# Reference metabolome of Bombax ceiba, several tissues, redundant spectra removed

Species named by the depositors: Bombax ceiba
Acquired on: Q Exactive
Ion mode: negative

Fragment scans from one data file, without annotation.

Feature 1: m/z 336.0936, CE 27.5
205.997	780
107.956	760
85.886	850
71.012	900
67.065	760
61.987	10000
59.012	2120

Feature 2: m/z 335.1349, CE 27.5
335.138	120
283.025	280
223.046	580
206.038	130
205.035	2080
187.023	220
161.045	250
135.044	210
129.091	1530
129.018	4221
111.008	3020
101.023	490
86.032	190
85.028	10000
84.021	340
83.876	110
83.013	1090
75.007	120
73.028	240
72.992	220
71.012	700
68.997	160
61.987	120
59.013	470
57.033	1639
55.018	200

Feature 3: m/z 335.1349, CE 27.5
335.135	320
256.934	100
223.045	710
205.035	2490
187.024	270
179.033	120
161.044	220
152.011	100
135.044	220
130.022	110
129.091	1510
129.018	4651
121.982	100
111.008	3459
101.023	500
99.007	170
87.007	120
86.032	180
85.028	10000
84.020	230
83.013	1270
75.008	110
73.028	220
72.992	230
71.013	710
59.012	250
57.033	1700
55.018	300

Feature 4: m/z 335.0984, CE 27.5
299.698	440
223.045	630
205.035	2430
191.020	620
179.034	1220
161.024	430
135.044	1591
129.055	550
129.018	2581
118.967	450
115.075	450
111.008	3169
101.023	910
85.028	10000
83.012	1740
71.013	1250
63.918	420
61.987	1060
59.012	1140
57.033	2010

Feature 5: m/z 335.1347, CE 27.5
335.136	280
223.045	510
206.039	100
205.035	2871
187.024	220
161.045	290
130.022	120
129.091	1400
129.018	4670
115.075	320
112.011	130
111.008	3230
101.023	520
99.007	100
86.031	160
85.028	10000
84.021	290
83.013	980
75.008	120
73.028	200
72.992	100
71.013	860
61.987	370
59.012	130
57.033	1470
55.018	370

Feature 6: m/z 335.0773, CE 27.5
335.077	1930
180.038	390
179.034	7490
173.045	180
161.024	2170
155.034	140
137.023	490
136.047	400
135.044	10000
134.036	520
133.029	700
111.044	360
109.029	100
107.049	150
93.033	1180
83.049	180
73.028	140
61.987	140
59.012	110

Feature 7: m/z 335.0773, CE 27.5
335.077	2430
180.037	410
179.034	9189
173.044	190
161.023	2549
155.034	230
137.023	630
136.047	440
135.044	10000
134.037	480
133.029	680
111.044	360
93.033	1220
83.049	160
73.028	170

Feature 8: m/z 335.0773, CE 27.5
335.077	2490
180.038	410
179.034	8379
173.044	200
162.027	130
161.023	2280
155.034	180
137.024	470
136.047	480
135.044	10000
134.037	560
133.028	970
111.044	330
107.049	170
93.033	1320
83.049	160
73.028	180

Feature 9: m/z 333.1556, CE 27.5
333.156	1429
305.850	290
191.018	360
172.105	380
171.102	10000
161.045	1290
159.029	720
153.091	410
129.018	300
127.112	2380
125.023	500
119.034	270
113.023	4009
101.023	4460
99.008	1230
97.028	270
95.013	810
89.023	1290
87.007	330
85.028	5850
83.013	1200
75.008	330
73.028	2920
71.049	990
71.013	9058
59.013	3140
57.033	970
55.017	650

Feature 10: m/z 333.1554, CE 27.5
333.156	8208
291.144	1980
289.166	2271
217.107	540
171.101	890
161.045	3330
159.029	970
155.106	2271
129.018	490
125.023	530
119.034	510
113.023	3889
101.023	9868
99.007	1320
95.013	730
89.023	1420
85.883	400
85.028	5161
83.012	1620
73.028	3821
72.992	790
71.012	10000
59.013	6880
58.005	510
57.033	800

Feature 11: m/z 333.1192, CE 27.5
245.010	190
223.045	6680
205.035	3789
187.024	330
161.045	400
159.030	220
141.846	220
129.018	4050
125.023	400
111.008	3621
108.011	200
101.023	800
87.008	200
86.032	210
85.028	10000
84.020	260
83.013	920
73.028	310
72.992	320
71.013	1090
59.012	560
57.033	1750
55.018	450

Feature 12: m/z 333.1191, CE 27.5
291.145	1710
273.134	470
224.049	240
223.045	6431
217.108	780
205.035	3459
199.097	390
171.102	550
161.044	220
155.107	1780
147.029	310
137.096	240
129.018	3650
127.075	200
111.008	4109
107.013	240
101.023	1200
87.008	220
85.028	10000
84.020	320
83.013	1060
75.008	270
73.028	310
72.992	260
71.013	930
59.012	1420
57.033	2050
55.018	370

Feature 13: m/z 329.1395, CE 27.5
329.139	10000
193.087	820
178.062	1190
177.055	1780
176.079	420
175.076	6831
173.060	1010
164.047	1600
163.039	1860
161.060	3501
160.052	9170
159.044	3730
158.036	1350
150.031	1720
149.023	570
147.044	1210
145.028	260
143.049	270
141.091	840
137.024	500
136.052	290
131.049	300
123.044	200
123.008	280
122.036	320
121.028	1400
111.008	290
59.012	1190

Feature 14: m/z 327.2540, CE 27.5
324.216	740
253.217	10000
235.207	3040
188.141	710
185.006	890
131.823	710
86.958	680
83.049	1500
59.012	820

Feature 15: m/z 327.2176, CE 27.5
327.218	10000
309.209	130
291.198	290
239.129	150
229.144	960
221.118	220
212.137	140
211.133	1620
209.119	220
201.113	140
193.122	120
185.118	90
183.138	360
177.127	90
172.105	100
171.102	3049
167.143	110
155.107	120
137.096	410
127.112	230
125.096	160
119.085	80
97.065	440
97.028	200
85.028	1440
84.021	100
69.033	440
57.033	390

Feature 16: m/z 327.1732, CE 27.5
291.197	10000
205.058	1680
178.999	2240
171.102	3020
85.028	2010
73.028	2260
71.013	3860
59.012	4490
57.033	2170

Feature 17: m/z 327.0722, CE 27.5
314.939	150
308.252	160
205.035	1650
173.010	160
161.045	200
159.030	160
129.018	4309
121.028	1770
111.008	1870
101.023	230
99.007	190
86.032	180
85.028	10000
83.012	880
73.028	230
71.012	540
67.018	150
59.013	210
57.033	1810
55.908	130
55.018	290

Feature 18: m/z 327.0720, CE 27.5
205.035	1420
187.025	230
165.054	250
161.044	280
129.018	3799
121.028	2170
111.008	2330
101.023	280
86.031	190
85.028	10000
84.020	380
83.013	1220
75.966	130
73.028	470
72.992	180
71.012	570
70.997	190
67.018	130
59.012	210
57.033	2529
55.018	500

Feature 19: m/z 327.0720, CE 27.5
205.035	1490
187.024	140
161.045	180
149.023	110
129.018	4099
121.028	1980
112.011	130
111.008	2360
101.023	390
86.032	190
85.028	10000
84.020	270
83.012	980
75.007	180
73.028	300
72.992	120
71.012	480
68.997	100
67.018	130
59.012	150
57.033	2120
55.018	400

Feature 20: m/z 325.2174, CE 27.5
325.218	9258
197.027	130
183.012	1460
164.115	620
163.112	10000
150.100	470
149.096	9292
59.013	280

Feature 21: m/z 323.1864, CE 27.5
323.186	2050
306.179	840
305.176	8662
287.165	1120
279.195	440
261.185	460
225.113	580
210.121	730
209.118	10000
207.102	930
197.118	1360
185.118	520
176.083	490
165.128	450
163.111	800
153.091	1720
135.081	770
125.096	1040
125.060	560
113.023	430
109.065	430
107.049	1560
97.065	610
95.049	420
85.028	370
83.049	1150
71.013	510
59.013	1470

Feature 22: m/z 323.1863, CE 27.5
323.186	1760
306.180	920
305.176	10000
291.197	3401
287.165	1440
279.197	390
261.185	400
239.130	370
225.112	610
210.121	410
209.118	7969
207.102	690
197.117	1100
165.128	2200
163.112	680
153.091	1070
135.081	570
125.096	720
125.060	360
111.080	360
109.065	500
107.049	1000
97.065	430
95.049	1689
85.028	420
83.049	780
71.012	510
59.013	1490

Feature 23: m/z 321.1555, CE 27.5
321.155	10000
205.035	490
161.045	320
159.102	410
143.034	180
141.091	1320
131.034	200
129.018	1000
119.034	2781
115.076	340
113.023	2340
111.008	770
101.023	4260
95.013	310
89.023	5391
87.007	220
85.028	3169
84.020	160
83.013	420
72.992	530
71.013	5698
59.013	8589
58.005	430
57.033	550

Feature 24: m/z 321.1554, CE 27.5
321.155	5952
205.035	330
179.055	190
161.045	190
159.102	920
149.045	240
143.034	280
141.091	740
131.034	270
129.018	580
119.034	3630
115.076	200
113.023	2510
111.008	360
101.023	4619
95.013	450
89.023	6558
87.008	330
85.028	2330
83.013	490
73.028	120
72.992	550
72.016	110
71.013	6089
59.013	10000
58.005	530
57.033	380
55.018	180

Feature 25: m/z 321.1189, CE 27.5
321.119	220
223.046	380
205.035	2120
187.024	130
161.045	160
130.021	200
129.018	4360
115.075	1450
112.011	100
111.008	3101
101.023	510
99.007	110
87.007	110
86.032	150
85.028	10000
84.020	190
83.012	990
75.007	150
73.028	220
72.992	180
71.012	550
71.009	130
67.017	150
59.012	230
57.033	1949
55.018	600

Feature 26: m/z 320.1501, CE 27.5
320.150	1490
302.140	320
277.164	190
276.160	2020
258.149	100
232.170	320
191.126	650
190.123	10000
175.099	200
161.084	130
135.100	160
134.097	4409
59.012	390

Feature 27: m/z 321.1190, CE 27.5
321.119	200
223.045	340
205.035	1980
187.024	190
161.045	150
130.021	120
129.018	3999
115.075	1470
111.008	3330
101.023	610
86.032	140
85.028	10000
84.020	310
83.013	1040
73.028	180
72.992	160
71.012	570
70.895	150
67.018	120
59.012	140
57.033	2030
55.018	450

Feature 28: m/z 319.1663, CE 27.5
319.166	10000
303.308	100
277.155	420
275.177	510
245.139	170
234.170	300
233.165	3530
227.128	290
216.138	120
172.117	230
171.113	5762
165.074	220
164.071	6821
154.087	1180
153.102	390
148.047	110
147.044	2991
130.105	230
129.102	7549
118.065	230
112.076	310
91.054	800
82.065	240
78.957	110
72.008	480
61.084	90
59.012	230
58.028	670

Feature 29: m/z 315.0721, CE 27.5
315.072	10000
165.018	200
163.039	100
154.022	90
153.018	2681
152.011	4150
151.039	140
123.044	90
123.008	100
121.028	70
113.023	90
109.029	1680
108.021	6372
95.013	120
85.028	190
81.033	70
71.013	220
59.012	80

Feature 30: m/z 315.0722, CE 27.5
315.072	7178
165.019	210
163.039	140
153.018	2939
152.011	6812
151.039	140
123.008	100
121.028	130
113.023	100
109.029	3120
108.021	10000
101.023	100
95.013	130
85.028	240
71.013	230

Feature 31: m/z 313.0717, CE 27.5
313.072	1331
225.055	680
181.065	440
122.032	320
121.028	10000

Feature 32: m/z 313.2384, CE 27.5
313.238	1100
272.231	330
271.228	4280
253.218	450
225.222	100
60.016	130
59.013	10000

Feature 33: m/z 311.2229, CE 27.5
311.223	10000
294.216	410
293.212	4351
275.200	230
249.222	240
211.133	1720
201.112	100
199.133	200
197.118	700
193.123	200
183.138	260
181.123	670
171.101	810
169.123	190
167.144	120
165.128	90
163.111	190
153.127	100
151.112	110
139.111	350
129.091	740
127.075	90
125.096	210
113.096	260
111.080	100
99.080	350
59.012	310
57.033	160

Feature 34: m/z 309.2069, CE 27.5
309.207	10000
292.199	560
291.197	6938
273.186	310
247.206	410
239.164	270
239.128	220
233.154	210
223.133	380
221.154	930
211.133	280
197.117	280
195.138	1260
171.102	1310
137.096	770
125.096	170
111.080	400
109.065	460
101.023	270
97.028	2871
85.028	380
83.049	310
73.028	240
71.049	320
71.013	480
69.033	370
59.013	760
57.033	410

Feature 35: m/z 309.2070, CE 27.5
309.207	3311
292.200	950
291.197	10000
273.186	320
265.218	360
247.206	1560
210.121	290
209.118	5620
193.159	590
191.106	400
183.139	210
181.122	470
167.106	390
165.128	1379
163.112	910
139.112	1180
125.096	1250
125.059	240
123.080	360
123.044	390
98.036	250
97.065	600
83.049	560
83.013	840
81.033	330
80.026	230
59.012	310
57.033	300

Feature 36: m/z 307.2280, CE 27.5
307.228	10000
161.043	60
120.137	50
101.024	70
71.012	100
70.084	260
59.012	140

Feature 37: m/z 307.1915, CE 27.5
307.191	5698
290.184	520
289.181	10000
271.171	410
245.191	4829
225.112	850
209.118	3311
207.102	940
191.143	1920
191.106	370
185.117	1990
181.123	560
165.128	750
163.112	1420
163.076	360
151.112	530
141.127	470
137.096	1260
125.096	1680
123.044	1180
111.081	360
109.064	430
97.065	1020
97.028	400
95.049	460
81.033	660
71.012	350
59.012	930

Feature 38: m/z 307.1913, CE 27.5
307.191	5591
290.185	930
289.181	10000
271.170	830
246.195	460
245.191	5288
225.113	1060
209.117	4009
207.102	1160
191.144	1980
191.107	510
185.118	1930
181.123	690
165.127	490
163.111	2111
141.127	500
137.096	1689
135.081	590
125.096	1899
123.081	610
123.044	1130
97.065	1440
97.028	770
95.049	470
83.013	590
81.034	480
59.013	770
57.033	630

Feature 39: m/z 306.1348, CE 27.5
306.135	620
289.181	160
262.145	1080
218.155	380
191.127	570
190.123	10000
175.099	180
161.084	130
143.045	250
135.100	120
134.097	3491
128.034	150
115.003	1050
71.013	1100
59.012	180

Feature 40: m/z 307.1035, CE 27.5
307.102	2130
263.126	610
237.726	500
236.254	450
191.057	550
161.045	930
143.034	760
125.023	2500
114.907	430
103.039	1910
101.023	3870
99.007	750
97.028	1440
89.023	2440
85.028	2871
83.013	1030
81.033	1070
73.028	2620
72.992	980
71.012	9111
69.033	1050
61.987	730
59.013	10000
55.017	450
53.987	480

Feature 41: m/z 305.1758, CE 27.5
305.176	10000
288.168	610
287.165	7671
269.155	260
263.165	220
261.186	330
249.149	1020
243.175	1240
233.118	740
231.138	220
205.159	650
189.128	1600
185.117	670
165.091	1230
161.060	240
147.081	400
147.044	240
135.080	850
127.076	270
122.036	240
121.065	540
111.044	220
109.065	1379
95.049	1750
93.033	330
81.033	300
71.049	3550
59.013	460

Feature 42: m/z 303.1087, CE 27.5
228.261	1320
225.077	2390
213.111	1710
213.078	1600
199.135	1350
193.050	1960
185.117	10000
181.087	1620
174.016	3459
173.008	2400
167.071	2220
153.054	1530
149.059	2771
142.998	6392
139.075	1610
135.028	1810
125.060	1250
125.023	1379
117.018	1801
112.986	1250
99.007	1610
97.065	2040
89.023	4609
85.028	1300
75.007	1890
72.992	4561
71.012	3931
59.012	7769

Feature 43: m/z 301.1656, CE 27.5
301.166	950
258.017	220
227.128	590
209.118	210
184.142	560
183.138	10000
165.128	300
91.039	130
59.012	130

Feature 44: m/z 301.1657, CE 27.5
301.166	910
258.018	200
227.128	520
209.118	200
184.142	500
183.138	10000
165.128	290
59.012	110

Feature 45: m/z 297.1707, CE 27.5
297.171	190
224.137	540
223.134	10000
205.123	1140
195.139	1120
179.144	340
179.107	120
179.055	220
167.107	410
161.045	210
135.065	480
119.034	510
113.023	460
101.023	720
91.039	100
89.023	1400
85.028	320
83.013	110
73.028	140
72.992	110
71.049	120
71.013	1080
69.033	250
59.012	2111
58.005	110
57.033	130

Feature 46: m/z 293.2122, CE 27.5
293.212	10000
276.206	50
275.201	710
265.217	80
256.131	350
249.223	90
236.105	80
228.136	110
224.140	90
223.134	870
221.154	80
211.134	60
205.159	60
205.123	70
196.144	110
195.138	1130
193.159	50
181.123	60
179.143	110
139.112	50
113.096	110
111.080	70
71.012	80
69.033	70
59.012	150
57.033	80

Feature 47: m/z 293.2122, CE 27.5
293.212	10000
285.351	60
275.202	820
256.131	580
239.127	70
231.211	90
228.136	90
224.136	70
223.133	1230
211.133	130
205.159	70
205.123	80
196.146	130
195.138	1420
179.143	100
113.096	80
59.013	110

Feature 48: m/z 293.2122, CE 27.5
293.212	10000
275.200	70
249.222	360
195.138	200
179.107	180
177.127	110
167.107	160
139.112	160
113.096	1770
97.065	80
71.007	100
71.003	110
59.012	220
57.033	520

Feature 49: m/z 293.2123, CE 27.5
293.212	10000
275.201	160
249.222	70
235.170	70
223.134	90
211.131	70
197.118	280
195.138	70
185.118	910
183.138	80
181.975	50
151.981	60
149.096	240
141.127	110
138.991	50
125.096	440
123.081	130
113.096	110
110.084	70
97.065	110
89.948	60
57.033	160

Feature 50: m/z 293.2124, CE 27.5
293.212	10000
276.206	110
275.201	1281
249.222	280
236.105	260
231.213	100
221.154	350
220.146	200
197.118	1610
195.138	140
193.159	90
177.091	80
169.122	140
161.045	180
151.112	270
139.112	130
131.034	100
113.096	130
113.023	80
97.064	70
89.023	190
85.029	90
73.028	90
71.013	290
69.033	70
61.987	70
59.012	490
57.033	130

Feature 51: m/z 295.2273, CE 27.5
295.227	10000
278.219	100
278.185	50
277.217	1670
277.181	520
253.093	70
233.190	80
211.133	50
196.142	80
195.138	1801
181.122	80
179.143	90
177.127	70
161.045	70
133.050	130
113.096	280
101.023	110
99.080	50
97.065	50
89.023	70
85.028	100
83.049	60
73.028	70
71.013	220
59.013	570
57.033	140
